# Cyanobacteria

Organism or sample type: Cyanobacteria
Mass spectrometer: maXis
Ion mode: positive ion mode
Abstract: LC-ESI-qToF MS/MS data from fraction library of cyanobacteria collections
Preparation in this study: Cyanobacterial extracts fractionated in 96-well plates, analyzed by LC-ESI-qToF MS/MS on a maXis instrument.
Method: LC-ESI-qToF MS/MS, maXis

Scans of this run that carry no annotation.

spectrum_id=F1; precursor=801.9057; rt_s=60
m/z	intensidade
226.994	0.40
239.282	0.18
333.315	0.22
385.307	0.27
413.350	1.00
414.349	0.20
431.004	0.38
441.386	0.36
442.394	0.19
495.671	0.19
497.403	0.19
517.383	0.25
518.380	0.19
525.444	0.21
567.008	0.20
797.797	0.18
799.690	0.27
799.836	0.36
$$$$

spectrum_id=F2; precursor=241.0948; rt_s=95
m/z	intensidade
116.972	0.07
134.941	0.08
147.950	0.06
149.940	0.07
162.949	0.07
162.972	1.00
163.975	0.06
164.107	0.06
164.971	0.12
165.972	0.06
170.978	0.07
177.961	0.08
180.983	0.20
195.136	0.07
198.018	0.06
201.051	0.09
224.915	0.06
239.082	0.07
$$$$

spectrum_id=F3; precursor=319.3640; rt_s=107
m/z	intensidade
107.854	0.05
117.965	0.05
142.119	0.05
147.946	0.04
161.952	0.04
162.837	0.05
162.973	1.00
163.979	0.05
164.968	0.09
180.984	0.19
182.992	0.04
201.113	0.06
232.859	0.06
240.987	0.31
241.117	0.04
241.984	0.15
242.981	0.04
244.983	0.09
$$$$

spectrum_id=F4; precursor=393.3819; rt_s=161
m/z	intensidade
149.020	0.92
150.023	0.78
157.957	0.77
177.069	0.83
182.055	0.69
206.114	0.72
239.075	0.70
252.121	0.69
264.873	0.69
289.071	0.69
290.918	0.97
290.959	0.77
315.150	0.95
317.100	0.77
319.106	0.69
328.924	0.89
356.151	0.84
391.166	1.00
$$$$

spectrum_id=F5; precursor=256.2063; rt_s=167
m/z	intensidade
134.954	0.60
147.068	0.30
162.970	0.71
167.001	0.29
177.117	0.33
178.946	1.00
179.106	0.48
179.960	0.42
195.912	0.30
196.042	0.30
211.101	0.30
211.141	0.31
214.095	0.30
219.097	0.45
223.091	0.32
225.095	0.32
241.092	0.33
254.109	0.58
$$$$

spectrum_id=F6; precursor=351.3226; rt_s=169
m/z	intensidade
50.041	0.37
109.069	0.35
113.059	0.52
153.054	0.34
161.129	0.34
181.213	0.37
186.091	0.46
197.022	0.34
249.053	0.34
267.115	0.35
298.880	0.35
313.188	0.67
315.195	0.43
316.951	0.42
335.136	0.40
349.117	0.40
349.165	0.41
349.201	1.00
$$$$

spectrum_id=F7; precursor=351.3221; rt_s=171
m/z	intensidade
161.095	0.25
173.070	0.29
173.095	0.27
186.091	0.35
201.127	0.29
218.174	0.25
224.103	0.30
233.154	0.41
242.122	0.32
247.124	0.25
269.080	0.25
269.161	0.26
288.172	0.27
314.120	0.26
315.194	0.29
333.205	0.44
349.155	0.55
349.195	1.00
$$$$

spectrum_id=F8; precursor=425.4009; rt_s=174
m/z	intensidade
146.061	0.29
171.115	0.33
214.753	0.31
249.113	0.30
256.076	0.30
261.142	0.44
284.106	0.31
290.117	0.29
291.124	0.39
291.162	0.28
293.132	1.00
380.077	0.37
386.752	0.30
391.204	0.42
393.185	0.41
406.230	0.34
422.192	0.32
423.236	0.57
$$$$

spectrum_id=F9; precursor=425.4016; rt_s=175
m/z	intensidade
123.039	0.14
193.081	0.16
200.097	0.24
209.077	0.13
267.092	0.12
293.135	1.00
294.135	0.15
295.145	0.13
345.111	0.14
383.090	0.12
385.219	0.13
391.210	0.17
392.219	0.19
394.188	0.31
407.237	0.13
410.195	0.15
423.194	0.39
423.236	0.68
$$$$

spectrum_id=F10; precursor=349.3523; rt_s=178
m/z	intensidade
135.120	0.19
139.074	0.18
159.115	0.29
197.132	0.22
200.118	0.18
203.100	0.44
205.036	0.20
229.123	0.29
249.109	0.21
262.131	0.17
297.183	0.24
299.210	0.29
305.168	0.18
315.175	0.26
315.203	0.25
331.190	0.25
347.153	0.41
347.180	1.00
$$$$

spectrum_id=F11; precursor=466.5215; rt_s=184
m/z	intensidade
145.097	0.08
147.116	0.15
158.080	0.09
159.118	0.09
201.162	0.11
203.140	0.08
209.132	0.09
213.163	0.11
227.141	0.14
337.251	0.40
338.256	0.10
412.284	1.00
413.286	0.47
414.291	0.09
430.294	0.74
431.296	0.27
432.301	0.10
448.302	0.20
$$$$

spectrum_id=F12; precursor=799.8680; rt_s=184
m/z	intensidade
114.127	0.97
154.120	0.24
170.114	0.27
188.053	0.87
189.057	0.21
205.080	0.47
260.162	0.25
292.184	0.23
374.185	0.41
407.240	0.35
413.184	1.00
449.229	0.25
464.241	0.35
488.295	0.27
559.331	0.30
560.325	0.25
767.489	0.64
797.351	0.22
$$$$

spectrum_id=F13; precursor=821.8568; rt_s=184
m/z	intensidade
187.100	0.56
324.112	0.50
337.096	0.46
352.970	0.46
366.203	0.51
377.193	0.55
383.145	0.48
395.208	0.61
413.181	1.00
414.179	0.74
417.207	0.46
525.939	0.46
577.200	0.46
690.371	0.63
749.416	0.54
751.392	0.67
764.292	0.51
775.317	0.50
$$$$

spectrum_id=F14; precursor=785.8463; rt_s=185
m/z	intensidade
100.112	0.28
154.120	0.53
170.116	0.26
188.052	0.65
205.079	1.00
260.162	0.30
292.194	0.24
333.202	0.21
375.209	0.20
413.186	0.41
414.186	0.20
464.240	0.56
496.256	0.96
555.299	0.20
559.334	0.26
753.470	0.70
754.477	0.57
755.482	0.20
$$$$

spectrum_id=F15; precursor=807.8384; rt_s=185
m/z	intensidade
142.096	0.41
204.057	0.40
272.846	0.40
328.201	0.43
372.167	0.40
389.194	0.40
399.105	0.44
413.179	1.00
414.191	0.48
419.216	0.45
422.123	0.41
423.235	0.42
427.199	0.41
571.230	0.48
583.744	0.40
646.043	0.48
682.254	0.42
730.463	0.40
$$$$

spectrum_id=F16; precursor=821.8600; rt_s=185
m/z	intensidade
184.066	0.70
191.075	0.68
208.079	0.78
245.178	0.77
261.145	0.74
313.140	0.75
354.152	0.79
384.115	0.67
411.294	0.93
413.182	1.00
414.249	0.68
499.666	0.77
555.160	0.94
599.814	0.70
690.360	0.84
749.404	0.75
750.398	0.82
783.388	0.68
$$$$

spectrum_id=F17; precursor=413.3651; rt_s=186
m/z	intensidade
111.044	0.41
155.082	0.47
196.103	0.45
219.114	0.50
237.085	0.49
274.160	0.40
311.856	0.40
338.153	0.40
344.660	0.70
367.689	0.40
373.162	0.41
375.190	0.40
392.191	0.40
396.252	0.47
398.243	0.53
407.280	0.46
411.246	1.00
411.746	0.75
$$$$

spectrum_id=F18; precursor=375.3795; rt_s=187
m/z	intensidade
105.069	0.82
113.092	0.43
144.089	0.41
158.035	0.43
177.090	0.42
199.071	0.47
207.087	0.43
213.161	0.43
216.094	0.42
225.161	0.54
227.106	0.54
243.070	0.51
302.105	0.48
304.097	0.44
329.218	0.42
348.142	0.40
359.229	0.52
373.198	1.00
$$$$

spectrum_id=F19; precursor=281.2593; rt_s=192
m/z	intensidade
110.065	0.50
137.021	0.88
149.082	0.66
153.094	0.50
153.133	0.52
162.975	0.85
164.067	0.50
177.056	0.55
193.116	0.73
202.089	0.50
203.102	0.59
223.130	1.00
229.174	0.51
240.988	0.61
249.110	0.90
250.107	0.61
255.107	0.50
279.153	0.50
$$$$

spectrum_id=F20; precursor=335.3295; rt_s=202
m/z	intensidade
95.081	0.44
105.066	0.44
106.077	0.43
143.084	0.83
163.146	0.65
173.096	0.46
179.962	0.60
189.128	0.49
204.114	0.44
231.034	0.42
235.129	0.51
255.094	0.48
255.181	0.52
266.020	0.45
278.111	0.44
287.139	0.46
301.211	0.54
333.201	1.00
$$$$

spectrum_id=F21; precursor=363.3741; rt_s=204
m/z	intensidade
144.107	0.17
149.060	0.16
156.089	0.16
158.964	0.15
159.094	0.17
171.109	0.21
192.166	0.16
196.050	0.16
237.027	0.16
257.189	0.17
271.180	0.16
273.185	0.18
281.189	0.20
297.169	0.16
324.652	0.16
326.692	0.16
331.183	0.22
361.198	1.00
$$$$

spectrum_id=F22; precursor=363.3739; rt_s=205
m/z	intensidade
166.010	0.27
175.005	0.26
191.031	0.27
193.083	0.98
201.106	0.27
225.033	0.27
233.149	0.36
250.053	0.27
252.067	0.28
270.096	0.28
286.305	0.33
298.175	0.27
322.172	0.31
327.236	0.33
353.721	0.27
360.702	0.41
361.114	0.26
361.198	1.00
$$$$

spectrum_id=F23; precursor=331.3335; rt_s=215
m/z	intensidade
91.053	0.57
95.087	0.60
119.090	0.67
133.101	0.64
145.098	0.57
171.120	0.61
189.130	0.59
190.122	0.79
209.116	0.61
212.168	0.67
215.106	0.57
236.081	0.59
245.090	0.64
269.118	0.59
275.133	0.60
313.210	0.66
329.182	1.00
329.216	0.63
$$$$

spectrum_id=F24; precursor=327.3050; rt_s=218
m/z	intensidade
113.058	0.17
119.088	0.24
131.085	0.26
163.107	0.24
193.100	0.17
227.183	0.17
230.091	0.17
232.139	0.17
251.162	0.21
255.169	0.25
273.184	0.83
285.279	0.27
289.190	0.22
293.176	0.25
297.150	1.00
307.224	0.20
309.164	0.21
325.237	0.19
$$$$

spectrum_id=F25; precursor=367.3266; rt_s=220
m/z	intensidade
71.002	0.04
135.085	0.05
209.128	0.04
219.098	0.14
220.099	0.06
222.132	0.04
249.191	0.04
273.261	0.04
301.193	0.05
313.173	0.07
316.204	0.04
319.187	0.04
330.263	0.05
330.841	0.04
331.188	1.00
332.190	0.24
333.198	0.06
365.225	0.22
$$$$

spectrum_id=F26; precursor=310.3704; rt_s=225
m/z	intensidade
107.083	0.23
151.069	0.21
179.021	0.24
187.035	0.21
207.142	0.23
230.959	0.58
234.108	0.21
235.074	0.30
237.895	0.22
250.072	0.25
273.180	0.46
274.189	0.38
275.200	1.00
275.244	0.22
276.199	0.22
284.063	0.22
291.149	0.26
291.191	0.51
$$$$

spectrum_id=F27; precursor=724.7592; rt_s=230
m/z	intensidade
267.126	0.14
268.129	0.04
285.134	0.05
286.143	0.03
324.194	0.03
437.194	1.00
438.196	0.33
439.199	0.07
439.237	0.03
495.298	0.16
496.299	0.04
$$$$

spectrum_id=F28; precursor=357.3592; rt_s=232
m/z	intensidade
110.947	0.60
140.044	0.68
151.005	0.49
191.136	0.50
201.030	0.59
209.079	0.54
235.090	0.89
251.064	0.50
277.139	0.49
286.135	0.49
289.122	0.60
290.124	0.59
299.110	0.49
302.174	0.52
310.165	0.58
339.145	0.50
345.148	0.58
355.191	1.00
$$$$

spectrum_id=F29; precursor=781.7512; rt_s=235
m/z	intensidade
228.947	0.08
264.969	0.04
273.142	0.05
327.223	0.08
437.201	0.09
493.217	0.07
494.217	0.04
535.219	0.07
553.236	1.00
554.239	0.25
555.236	0.12
557.224	0.04
557.263	0.05
559.253	0.34
571.244	0.20
572.248	0.06
778.429	0.05
779.421	0.04
$$$$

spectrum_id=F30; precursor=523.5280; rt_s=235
m/z	intensidade
133.104	0.14
190.125	0.09
240.015	0.09
251.161	0.40
259.210	0.11
273.142	1.00
274.144	0.26
293.096	0.18
293.148	0.25
293.210	0.14
327.145	0.11
371.247	0.09
481.325	0.12
504.299	0.13
506.260	0.18
506.445	0.09
521.308	0.09
521.378	0.22
$$$$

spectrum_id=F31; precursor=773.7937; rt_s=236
m/z	intensidade
191.035	0.05
221.158	0.05
272.942	0.05
273.141	1.00
274.148	0.12
275.138	0.04
301.169	0.04
316.105	0.06
329.378	0.04
367.159	0.04
379.098	0.04
438.210	0.04
493.309	0.04
523.296	0.06
524.291	0.05
544.143	0.04
553.227	0.04
770.427	0.06
$$$$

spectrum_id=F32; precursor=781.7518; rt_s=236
m/z	intensidade
228.946	0.09
264.970	0.11
267.129	0.08
273.142	0.14
274.145	0.05
282.978	0.05
327.219	0.11
345.236	0.06
425.181	0.08
493.210	0.07
533.254	0.07
535.221	0.05
553.235	1.00
554.239	0.33
555.237	0.12
557.229	0.06
559.251	0.31
571.247	0.15
$$$$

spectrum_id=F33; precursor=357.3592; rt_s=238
m/z	intensidade
116.967	0.86
123.064	0.84
142.075	1.00
159.075	0.82
162.930	0.84
172.061	0.92
175.108	0.90
199.116	0.94
227.104	1.00
236.106	0.84
272.121	0.92
277.183	0.86
279.194	0.88
282.098	0.88
288.172	0.86
317.213	0.82
325.159	0.98
355.258	0.90
$$$$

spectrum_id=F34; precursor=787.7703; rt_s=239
m/z	intensidade
235.138	0.10
255.132	0.11
259.002	0.10
273.139	0.14
455.112	0.10
455.228	0.09
467.147	0.09
539.233	0.11
557.156	0.09
559.250	1.00
560.257	0.25
597.142	0.10
642.574	0.11
665.832	0.13
673.381	0.09
677.751	0.09
738.445	0.11
779.367	0.09
$$$$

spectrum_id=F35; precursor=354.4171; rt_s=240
m/z	intensidade
130.070	0.79
146.085	0.70
149.131	0.70
160.971	0.68
170.969	0.70
179.070	0.77
206.123	0.77
207.093	0.73
237.162	0.88
256.306	0.74
273.218	0.70
274.150	0.91
279.151	0.88
284.915	0.73
323.779	0.91
332.389	1.00
334.245	0.74
335.251	0.82
$$$$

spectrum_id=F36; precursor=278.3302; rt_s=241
m/z	intensidade
99.047	0.85
121.098	0.67
135.119	0.75
158.155	0.63
161.129	0.68
170.998	0.68
181.123	0.75
186.094	0.81
188.065	0.67
193.128	0.65
195.102	0.85
206.123	0.89
235.141	0.64
245.060	0.68
250.050	0.75
251.077	0.64
276.129	0.64
276.201	1.00
$$$$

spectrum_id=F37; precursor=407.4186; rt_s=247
m/z	intensidade
112.076	0.62
153.089	0.63
197.094	0.61
229.084	0.62
243.139	0.62
264.126	0.61
273.133	0.58
299.077	0.62
313.158	0.65
331.155	0.58
333.204	0.62
348.172	0.60
352.130	0.71
373.174	0.62
373.224	0.62
405.197	0.68
405.230	1.00
405.258	0.68
$$$$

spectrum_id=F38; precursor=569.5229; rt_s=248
m/z	intensidade
150.097	0.73
151.077	0.62
190.120	0.58
239.091	0.64
274.170	0.73
299.145	0.89
343.124	1.00
409.243	0.76
413.210	0.73
423.219	0.77
451.153	0.62
463.208	0.64
465.262	0.57
481.220	0.64
481.296	0.65
493.144	0.79
509.255	0.70
540.228	0.57
$$$$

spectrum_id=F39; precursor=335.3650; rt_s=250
m/z	intensidade
121.068	0.12
217.084	0.14
223.082	0.12
238.088	0.08
245.094	0.15
259.109	0.12
268.119	1.00
275.130	0.22
283.121	0.10
284.134	0.14
285.268	0.08
289.217	0.10
290.130	0.16
291.142	0.43
299.200	0.28
306.126	0.13
320.129	0.16
333.204	0.12
$$$$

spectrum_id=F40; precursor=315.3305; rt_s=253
m/z	intensidade
101.003	0.20
133.103	0.37
162.972	0.25
169.100	0.20
171.115	0.27
175.114	0.20
185.132	0.34
226.002	0.20
253.191	0.30
260.073	0.22
295.226	0.23
297.182	1.00
298.189	0.22
298.275	0.21
299.202	0.41
313.161	0.39
313.198	0.29
313.235	0.34
$$$$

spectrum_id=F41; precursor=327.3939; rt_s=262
m/z	intensidade
137.057	0.23
138.062	0.06
139.073	0.07
155.097	0.06
163.111	0.07
214.166	0.14
223.202	0.06
237.065	0.06
247.033	0.06
249.184	0.08
251.161	0.17
251.197	0.06
256.119	0.06
258.955	0.06
277.178	1.00
278.185	0.18
285.212	0.06
292.190	0.06
$$$$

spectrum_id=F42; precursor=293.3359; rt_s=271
m/z	intensidade
120.081	0.25
158.927	0.26
160.130	0.37
163.109	0.26
204.109	0.29
214.014	0.42
217.187	0.27
249.083	0.29
249.186	0.30
252.126	0.56
263.228	0.27
263.713	0.27
272.138	0.30
274.217	0.27
275.200	1.00
277.137	0.26
277.174	0.26
291.159	0.38
$$$$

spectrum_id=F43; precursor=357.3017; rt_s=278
m/z	intensidade
197.061	0.60
198.208	0.55
212.991	0.68
226.134	0.56
243.135	0.57
253.118	0.56
259.128	0.56
276.128	0.63
277.137	0.62
279.191	0.94
296.207	0.60
301.121	0.72
309.206	0.56
314.184	1.00
315.181	0.57
319.227	0.56
341.161	0.63
355.292	0.88
$$$$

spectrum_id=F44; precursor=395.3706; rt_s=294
m/z	intensidade
118.119	0.07
126.062	0.08
156.031	1.00
169.033	0.07
179.180	0.08
188.059	0.08
310.168	0.08
314.726	0.10
339.130	0.08
344.239	0.07
355.036	0.08
357.146	0.77
358.144	0.10
359.218	0.73
360.218	0.10
375.151	0.11
392.309	0.09
393.212	0.14
$$$$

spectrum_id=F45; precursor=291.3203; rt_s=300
m/z	intensidade
117.071	0.51
160.990	0.46
177.087	0.60
189.008	0.44
191.103	0.58
194.913	0.55
215.177	0.59
219.177	0.51
222.035	0.51
225.171	0.56
226.136	0.59
227.179	0.51
240.135	0.54
256.071	0.55
263.130	0.49
269.083	0.57
273.219	1.00
289.142	0.73
$$$$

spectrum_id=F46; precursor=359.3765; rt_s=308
m/z	intensidade
106.083	0.06
140.146	0.06
169.082	0.14
178.120	0.06
187.149	0.06
194.982	0.06
238.110	0.13
259.127	0.07
269.143	0.07
279.191	0.10
301.226	0.07
302.171	0.06
305.250	0.06
357.144	1.00
357.226	0.09
357.260	0.46
357.678	0.06
357.757	0.07
$$$$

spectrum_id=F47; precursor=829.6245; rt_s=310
m/z	intensidade
463.143	0.15
467.155	0.15
491.134	0.18
492.149	0.18
535.161	0.17
579.148	0.13
595.168	0.14
681.226	0.18
682.221	0.16
708.215	0.13
709.213	0.31
711.208	0.20
713.037	0.13
737.210	1.00
738.214	0.59
739.209	0.21
740.213	0.42
827.370	0.31
$$$$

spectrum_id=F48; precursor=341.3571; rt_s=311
m/z	intensidade
46.907	0.35
142.952	0.35
163.081	0.34
179.144	0.34
184.024	0.36
201.126	0.34
211.970	0.34
262.044	0.49
287.205	0.42
301.216	0.54
304.139	0.40
309.129	0.46
309.749	0.42
310.187	0.38
323.198	1.00
327.057	0.39
339.178	0.35
339.221	0.60
$$$$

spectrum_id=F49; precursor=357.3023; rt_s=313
m/z	intensidade
97.955	0.47
155.087	0.45
169.104	0.51
185.133	0.61
205.126	0.52
221.958	0.45
258.932	0.44
272.122	0.44
289.191	0.51
301.214	1.00
303.914	0.44
304.264	0.50
313.183	0.59
319.178	0.50
328.260	0.48
337.189	0.57
339.165	0.70
354.708	0.50
$$$$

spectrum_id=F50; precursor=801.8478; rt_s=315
m/z	intensidade
127.040	0.74
133.086	0.57
226.951	0.64
247.101	0.65
339.267	0.74
357.155	1.00
376.190	0.62
391.203	0.68
406.174	0.83
408.145	0.67
517.346	0.75
528.961	0.64
549.191	0.93
557.053	0.59
623.257	0.64
655.064	0.59
679.457	0.62
755.626	0.64
$$$$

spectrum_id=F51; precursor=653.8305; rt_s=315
m/z	intensidade
261.220	0.05
269.799	0.05
323.021	0.04
336.166	0.05
337.101	0.05
338.226	0.13
338.265	1.00
339.269	0.20
357.144	0.13
363.178	0.05
370.228	0.04
373.170	0.05
486.197	0.06
495.911	0.05
498.143	0.05
513.619	0.05
587.824	0.04
608.752	0.05
$$$$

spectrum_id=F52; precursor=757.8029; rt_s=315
m/z	intensidade
261.156	0.56
304.855	0.66
338.264	0.74
339.272	0.69
348.830	0.66
357.143	1.00
383.126	0.55
440.797	0.53
442.114	0.56
447.393	0.55
507.172	0.58
536.778	0.56
558.491	0.55
576.217	0.56
697.291	0.57
697.438	0.53
702.455	0.56
754.407	0.55
$$$$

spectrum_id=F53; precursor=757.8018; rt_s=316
m/z	intensidade
219.174	0.73
220.936	0.83
222.153	0.76
226.945	0.71
285.124	0.74
313.215	0.71
313.282	0.93
338.264	1.00
341.205	0.66
349.659	0.76
357.152	0.96
391.188	0.74
418.156	0.70
445.205	0.76
683.026	0.69
683.166	0.67
746.432	0.79
754.855	0.73
$$$$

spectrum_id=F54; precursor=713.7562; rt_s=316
m/z	intensidade
163.108	0.67
189.010	0.66
214.104	0.73
282.138	0.67
321.214	0.69
338.272	1.00
357.143	0.69
386.249	0.66
397.288	0.81
414.271	0.64
421.961	0.72
457.305	0.83
479.246	0.77
595.219	0.67
596.244	0.66
617.231	0.64
665.844	0.83
690.441	0.69
$$$$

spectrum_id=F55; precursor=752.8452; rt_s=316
m/z	intensidade
204.063	0.41
219.174	0.44
240.885	0.48
285.235	0.37
288.920	0.46
338.253	1.00
339.273	0.40
386.170	0.42
397.225	0.35
433.197	0.35
434.030	0.47
435.291	0.44
485.136	0.44
489.287	0.43
493.133	0.41
507.522	0.44
529.377	0.37
669.432	0.42
$$$$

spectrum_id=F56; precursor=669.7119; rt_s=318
m/z	intensidade
134.097	0.28
172.072	0.27
216.091	0.27
315.189	0.47
335.225	0.29
349.666	0.27
351.286	0.27
353.150	0.42
356.193	0.27
525.305	0.30
555.790	0.27
556.705	0.27
566.196	0.28
576.200	0.31
605.840	1.00
606.344	0.80
606.838	0.39
667.243	0.33
$$$$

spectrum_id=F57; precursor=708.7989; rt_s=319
m/z	intensidade
189.079	0.53
250.919	0.54
263.075	0.51
277.217	0.54
397.204	0.52
458.892	0.64
481.322	0.56
506.285	0.54
541.838	0.54
613.060	0.55
626.221	0.51
631.250	0.52
674.626	0.53
675.241	0.59
677.321	1.00
678.414	0.67
691.458	0.71
706.812	0.86
$$$$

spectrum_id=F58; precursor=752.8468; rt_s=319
m/z	intensidade
133.088	1.00
154.125	0.74
233.182	0.81
302.174	0.74
318.238	0.91
323.188	0.69
421.212	0.86
445.257	0.81
505.300	0.91
540.787	0.81
546.289	0.71
592.183	0.90
594.665	0.81
614.139	0.71
636.917	0.76
697.458	0.76
749.285	0.93
750.541	0.76
$$$$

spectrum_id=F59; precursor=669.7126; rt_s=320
m/z	intensidade
119.071	0.53
134.094	1.00
155.068	0.56
159.075	0.57
186.086	0.55
245.113	0.56
420.319	0.56
431.158	0.67
486.430	0.51
524.904	0.52
605.839	0.95
625.380	0.55
640.276	0.57
666.478	0.67
667.234	0.77
$$$$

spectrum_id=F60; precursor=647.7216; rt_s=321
m/z	intensidade
121.066	0.23
133.084	0.71
149.097	0.31
177.109	0.64
191.107	0.40
209.117	0.32
221.139	0.80
233.186	0.72
234.192	0.20
259.200	0.26
265.165	0.32
277.216	1.00
278.220	0.23
309.193	0.23
321.242	0.40
535.300	0.50
541.815	0.27
620.850	0.23
$$$$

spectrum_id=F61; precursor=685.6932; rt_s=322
m/z	intensidade
121.063	0.81
133.019	0.75
185.059	0.94
239.091	0.84
281.176	0.86
305.112	0.89
313.278	0.92
334.064	0.76
358.299	0.79
365.077	0.94
422.230	0.76
443.144	0.75
488.218	0.83
523.228	0.79
537.775	0.73
545.202	1.00
641.356	0.83
683.369	0.75
$$$$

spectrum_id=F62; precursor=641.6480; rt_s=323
m/z	intensidade
147.996	0.94
151.128	1.00
169.104	0.75
197.083	0.75
203.033	0.94
277.216	0.75
339.256	0.75
341.205	0.83
367.175	0.87
370.040	0.85
441.123	0.96
470.694	0.89
520.256	0.92
531.848	0.92
535.198	0.83
541.306	0.89
578.349	0.77
611.225	0.77
$$$$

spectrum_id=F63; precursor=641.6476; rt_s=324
m/z	intensidade
157.108	0.49
184.878	0.48
217.093	0.31
226.952	0.37
242.919	0.38
253.112	0.34
323.114	0.31
331.190	0.41
361.141	0.31
362.284	0.31
409.119	0.32
435.208	0.36
445.270	0.33
465.236	0.34
525.835	0.38
597.330	0.67
612.007	0.33
639.243	1.00
$$$$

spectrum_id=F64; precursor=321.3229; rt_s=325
m/z	intensidade
130.041	0.25
147.087	0.29
162.974	0.23
164.969	0.23
166.075	0.22
174.067	0.22
189.048	0.30
205.085	0.23
207.108	0.23
240.988	0.22
249.045	0.22
260.125	0.23
269.162	0.22
287.103	0.21
293.116	0.22
301.212	0.21
309.094	0.20
319.221	1.00
$$$$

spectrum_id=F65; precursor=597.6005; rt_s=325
m/z	intensidade
181.115	0.53
195.116	0.56
203.146	0.60
225.171	0.67
301.166	0.55
307.215	0.59
335.178	0.56
354.228	0.53
371.170	0.59
394.861	0.53
457.156	0.57
464.242	0.84
469.163	0.61
483.311	0.55
483.682	0.63
512.997	0.59
528.627	0.63
595.249	1.00
$$$$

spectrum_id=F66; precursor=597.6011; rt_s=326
m/z	intensidade
135.056	0.59
177.086	0.59
221.138	0.66
246.770	0.72
289.187	0.59
320.188	0.70
348.158	0.68
371.167	0.61
436.189	0.66
450.180	0.61
468.203	0.62
521.332	0.70
529.250	1.00
534.168	0.61
541.256	0.92
561.255	0.70
595.268	0.89
595.373	0.70
$$$$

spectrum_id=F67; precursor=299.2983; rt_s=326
m/z	intensidade
109.036	0.24
127.072	0.26
151.106	0.26
162.975	0.26
171.136	0.26
183.075	0.26
189.041	0.81
200.974	0.27
215.057	0.23
220.930	0.23
223.071	0.26
229.127	0.24
233.068	1.00
240.058	0.24
251.087	0.32
255.142	0.33
280.120	0.31
297.259	0.29
$$$$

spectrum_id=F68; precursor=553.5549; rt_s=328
m/z	intensidade
230.741	0.80
234.194	1.00
249.149	0.91
253.087	0.78
265.094	0.75
265.963	0.82
268.810	0.82
354.158	0.89
396.191	0.76
405.193	0.80
418.881	0.82
422.201	0.85
424.483	0.85
502.189	0.80
518.252	0.98
520.434	0.89
535.241	0.87
551.353	0.84
$$$$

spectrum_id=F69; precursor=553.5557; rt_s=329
m/z	intensidade
217.134	0.62
240.191	0.54
265.130	0.61
266.141	0.73
277.150	0.59
301.180	0.64
315.187	0.55
323.107	0.55
331.082	0.67
353.222	0.54
354.000	0.61
372.160	0.67
431.208	0.82
445.153	0.55
475.282	0.59
487.092	0.55
536.504	1.00
538.524	0.57
$$$$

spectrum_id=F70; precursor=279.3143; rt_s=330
m/z	intensidade
103.017	0.07
111.030	0.07
123.113	0.12
125.034	0.07
132.055	0.07
145.015	0.09
149.024	0.06
152.152	0.09
173.141	0.06
189.045	0.13
189.128	0.07
197.119	0.06
206.026	0.07
231.930	0.07
233.129	0.06
240.129	0.06
243.216	0.07
277.154	1.00
$$$$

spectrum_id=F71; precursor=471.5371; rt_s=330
m/z	intensidade
121.062	0.24
133.083	0.31
163.113	0.06
165.089	0.25
177.112	0.20
209.113	0.14
210.131	0.06
221.139	0.12
233.189	0.23
234.190	0.06
253.143	0.06
277.217	0.24
278.219	0.13
315.177	0.13
359.206	1.00
360.209	0.26
386.198	0.07
453.326	0.08
$$$$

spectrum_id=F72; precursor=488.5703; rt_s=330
m/z	intensidade
121.064	0.11
134.093	0.08
147.080	0.10
155.070	0.23
165.088	0.14
168.107	0.07
233.189	0.09
277.214	0.09
359.208	0.65
360.208	0.13
365.144	0.14
366.145	0.07
381.184	0.11
383.157	0.11
406.168	0.09
471.331	1.00
472.330	0.42
473.331	0.07
$$$$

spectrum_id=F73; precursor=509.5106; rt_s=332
m/z	intensidade
103.059	0.44
180.008	0.40
189.038	0.45
189.114	0.54
229.123	0.43
231.206	0.40
235.138	0.38
260.934	0.38
277.155	0.72
280.206	0.44
371.158	0.43
377.209	0.40
426.141	0.51
429.251	0.41
434.847	0.42
453.228	0.39
488.213	0.45
507.396	1.00
$$$$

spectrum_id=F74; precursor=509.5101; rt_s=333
m/z	intensidade
107.088	0.35
118.904	0.28
156.000	0.27
190.126	0.27
200.137	0.28
201.115	0.31
245.125	0.29
259.092	0.30
263.247	0.28
277.150	0.27
279.190	0.36
299.183	0.35
345.090	0.33
346.848	0.29
361.035	0.27
403.359	0.28
507.141	0.27
507.390	1.00
$$$$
